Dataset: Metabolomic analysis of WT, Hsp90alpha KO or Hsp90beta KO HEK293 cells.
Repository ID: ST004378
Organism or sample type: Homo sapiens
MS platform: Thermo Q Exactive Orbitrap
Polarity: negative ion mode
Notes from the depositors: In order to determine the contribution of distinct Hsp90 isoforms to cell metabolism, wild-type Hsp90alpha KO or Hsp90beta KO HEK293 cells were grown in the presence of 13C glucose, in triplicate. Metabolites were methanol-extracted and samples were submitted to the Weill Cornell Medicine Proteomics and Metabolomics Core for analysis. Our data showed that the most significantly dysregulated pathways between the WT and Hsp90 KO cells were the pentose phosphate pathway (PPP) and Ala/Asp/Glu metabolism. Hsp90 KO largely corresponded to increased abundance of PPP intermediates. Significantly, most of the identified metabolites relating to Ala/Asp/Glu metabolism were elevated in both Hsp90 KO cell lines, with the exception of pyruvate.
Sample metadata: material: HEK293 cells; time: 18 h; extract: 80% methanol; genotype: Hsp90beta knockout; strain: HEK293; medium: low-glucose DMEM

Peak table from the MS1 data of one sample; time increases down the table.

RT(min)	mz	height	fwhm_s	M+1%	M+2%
10.19	395.145	1.7e5	8	-	-
10.19	190.039	1.1e5	8	-	-
10.19	256.113	9.9e4	6	-	-
10.19	359.168	9.6e4	7	-	-
10.19	285.120	8.7e4	11	-	-
10.19	128.007	8.6e4	7	-	-
10.19	292.090	3.2e4	6	-	-
10.21	154.028	2.7e5	9	-	-
10.21	277.051	1.8e5	19	-	-
10.21	254.279	1.5e5	7	-	-
10.21	107.225	1.1e5	14	-	-
10.21	872.126	1.0e5	5	-	-
10.21	74.239	7.9e4	5	-	-
10.21	93.632	7.6e4	9	-	-
10.21	330.061	4.5e4	17	-	-
10.23	145.109	3.1e5	11	-	-
10.23	171.972	2.3e5	6	-	-
10.23	145.017	2.3e5	12	-	-
10.23	413.674	5.1e4	6	-	-
10.23	265.990	5.1e4	11	-	-
10.23	182.046	4.0e4	25	-	-
10.23	322.945	3.6e4	12	-	-
10.23	220.991	3.5e4	13	-	-
10.25	124.015	2.0e5	8	-	-
10.25	207.126	1.9e5	8	-	-
10.25	123.972	1.4e5	13	-	-
10.25	631.133	9.4e4	8	-	-
10.25	176.981	9.2e4	52	-	-
10.25	149.075	7.3e4	12	-	-
10.25	223.468	6.2e4	7	-	-
10.25	165.019	4.9e4	8	-	-
10.25	364.118	4.0e4	9	-	-
10.27	238.984	1.9e5	12	-	-
10.27	82.972	1.8e5	27	-	-
10.27	354.986	1.6e5	14	-	-
10.27	330.481	1.6e5	15	-	-
10.27	355.984	1.6e5	14	-	-
10.27	240.982	1.4e5	14	-	-
10.27	82.470	4.8e4	9	-	-
10.27	170.690	3.9e4	7	-	-
10.27	101.072	2.7e4	8	-	-
10.29	123.949	2.5e5	19	-	-
10.29	106.923	1.8e5	14	-	-
10.29	411.983	1.7e5	11	-	-
10.29	407.988	1.1e5	7	-	-
10.29	460.962	1.0e5	8	-	-
10.29	182.035	9.8e4	11	-	-
10.31	125.001	1.6e5	18	-	-
10.31	91.967	1.3e5	14	-	-
10.31	89.113	5.8e4	10	-	-
10.33	125.946	2.8e5	15	-	-
10.33	74.940	2.5e5	20	-	-
10.33	328.061	1.4e5	6	-	-
10.33	145.044	1.3e5	12	-	-
10.33	188.068	1.1e5	9	-	-
10.33	464.986	9.5e4	9	-	-
10.33	409.986	9.4e4	17	-	-
10.33	173.996	9.1e4	26	-	-
10.33	89.112	8.5e4	14	-	-
10.33	461.990	8.3e4	5	-	-
10.33	305.976	7.9e4	15	-	-
10.33	288.120	7.7e4	13	-	-
10.33	162.068	6.6e4	13	-	-
10.33	499.656	6.4e4	14	-	-
10.33	383.103	6.3e4	11	-	-
10.33	183.044	6.1e4	9	-	-
10.33	516.658	3.0e4	8	-	-
10.35	326.065	2.7e5	27	-	-
10.35	248.979	2.7e5	15	-	-
10.35	301.982	2.4e5	18	-	-
10.35	329.483	2.3e5	13	-	-
10.35	328.484	2.3e5	12	-	-
10.35	356.982	2.1e5	13	-	-
10.35	303.979	1.9e5	17	-	-
10.35	250.976	1.9e5	14	-	-
10.35	108.920	1.9e5	17	-	-
10.35	290.088	1.8e5	15	-	-
10.35	246.982	1.4e5	15	-	-
10.35	288.778	1.3e5	25	-	-
10.35	199.970	1.2e5	14	-	-
10.35	327.485	1.1e5	13	-	-
10.35	127.943	1.1e5	12	-	-
10.35	460.992	6.6e4	11	-	-
10.35	427.653	6.0e4	8	-	-
10.35	381.487	5.2e4	11	-	-
10.35	489.490	5.2e4	12	-	-
10.35	384.483	3.9e4	8	-	-
10.37	164.012	1.5e5	25	-	-
10.37	462.989	1.4e5	11	-	-
10.37	331.480	1.3e5	13	-	-
10.37	380.104	1.2e5	15	-	-
10.37	357.981	1.1e5	13	-	-
10.37	299.985	1.0e5	14	-	-
10.37	838.022	8.3e4	8	-	-
10.37	382.485	8.3e4	11	-	-
10.37	358.980	7.8e4	18	-	-
10.37	152.937	7.7e4	31	-	-
10.37	166.009	6.2e4	20	-	-
10.37	498.990	5.8e4	8	-	-
10.37	145.026	5.8e4	30	-	-
10.37	290.775	5.5e4	19	-	-
10.37	70.054	5.2e4	11	-	-
10.37	110.985	4.9e4	18	-	-
10.37	126.998	4.8e4	19	-	-
10.39	408.987	6.5e4	6	-	-
10.39	197.022	5.9e4	24	-	-
10.39	134.865	4.7e4	7	-	-
10.39	497.658	4.2e4	13	-	-
10.39	91.031	4.1e4	7	-	-
10.41	192.958	1.1e5	45	-	-
10.41	145.014	8.0e4	14	-	-
10.41	154.934	6.5e4	26	-	-
10.41	84.991	6.4e4	42	-	-
10.41	286.880	5.5e4	7	-	-
10.43	311.109	2.0e5	17	-	-
10.43	154.993	1.2e5	26	-	-
10.43	183.006	1.1e5	31	-	-
10.43	132.868	6.6e4	18	-	-
10.43	266.983	5.2e4	11	-	-
10.43	133.887	5.2e4	11	-	-
10.43	181.026	4.6e4	13	-	-
10.45	133.052	1.6e5	10	-	-
10.45	261.966	8.6e4	8	-	-
10.45	134.884	6.0e4	8	-	-
10.45	110.917	5.3e4	15	-	-
10.45	694.009	4.0e4	11	-	-
10.45	78.725	3.7e4	17	-	-
10.45	252.973	3.4e4	13	-	-
10.45	158.939	3.4e4	5	-	-
10.47	168.914	1.0e5	34	-	-
10.47	263.963	9.4e4	6	-	-
10.47	166.029	6.6e4	8	-	-
10.47	331.162	5.1e4	7	-	-
10.47	155.010	4.9e4	36	-	-
10.47	91.031	4.6e4	8	-	-
10.47	182.021	3.2e4	11	-	-
10.47	157.062	3.2e4	7	-	-
10.47	169.050	2.8e4	8	-	-
10.49	78.959	2.6e5	14	-	-
10.49	96.922	2.0e5	29	-	-
10.49	148.863	1.4e5	19	-	-
10.49	164.840	1.3e5	16	-	-
10.49	309.102	1.1e5	14	-	-
10.49	246.020	8.3e4	12	-	-
10.49	132.043	7.6e4	8	-	-
10.49	235.905	6.3e4	8	-	-
10.49	328.963	6.1e4	18	-	-
10.49	233.908	5.7e4	24	-	-
10.49	185.003	5.0e4	12	-	-
10.49	169.040	5.0e4	10	-	-
10.49	138.031	4.6e4	14	-	-
10.49	95.994	3.9e4	12	-	-
10.50	167.023	2.9e5	11	-	-
10.50	224.988	1.9e5	8	-	-
10.50	82.954	1.8e5	28	-	-
10.50	162.842	1.6e5	17	-	-
10.50	158.046	1.4e5	42	-	-
10.50	226.986	1.4e5	11	-	-
10.50	169.020	1.1e5	11	-	-
10.50	147.975	1.0e5	7	-	-
10.50	149.056	7.2e4	17	-	-
10.50	84.951	6.4e4	26	-	-
10.50	138.875	6.0e4	8	-	-
10.50	344.075	6.0e4	17	-	-
10.50	136.878	5.9e4	8	-	-
10.50	292.059	5.7e4	8	-	-
10.50	297.108	5.5e4	26	-	-
10.50	244.998	5.4e4	12	-	-
10.50	427.124	5.2e4	6	-	-
10.50	205.931	4.5e4	13	-	-
10.52	111.999	1.9e5	12	-	-
10.52	203.020	1.9e5	12	-	-
10.52	145.978	1.4e5	10	-	-
10.52	134.056	8.9e4	11	-	-
10.52	239.925	8.0e4	23	-	-
10.52	391.147	7.3e4	13	-	-
10.52	205.017	5.5e4	29	-	-
10.52	139.999	5.4e4	23	-	-
10.52	77.566	5.1e4	13	-	-
10.52	366.976	4.8e4	19	-	-
10.52	110.899	4.7e4	24	-	-
10.52	241.922	4.6e4	12	-	-
10.52	196.843	3.4e4	19	-	-
10.54	167.947	1.1e5	11	-	-
10.54	135.945	9.6e4	28	-	-
10.54	169.098	6.8e4	28	-	-
10.54	128.032	5.5e4	13	-	-
10.54	142.015	5.3e4	12	-	-
10.54	178.978	4.9e4	37	-	-
10.54	166.836	4.7e4	21	-	-
10.54	254.962	4.6e4	11	-	-
10.54	130.015	3.9e4	20	-	-
10.56	130.957	2.4e5	20	-	-
10.56	809.112	1.0e5	17	-	-
10.56	293.081	9.6e4	17	-	-
10.56	169.945	8.5e4	8	-	-
10.56	170.911	6.3e4	34	-	-
10.56	706.111	5.6e4	8	-	-
10.56	361.173	4.4e4	5	-	-
10.56	244.985	3.7e4	19	-	-
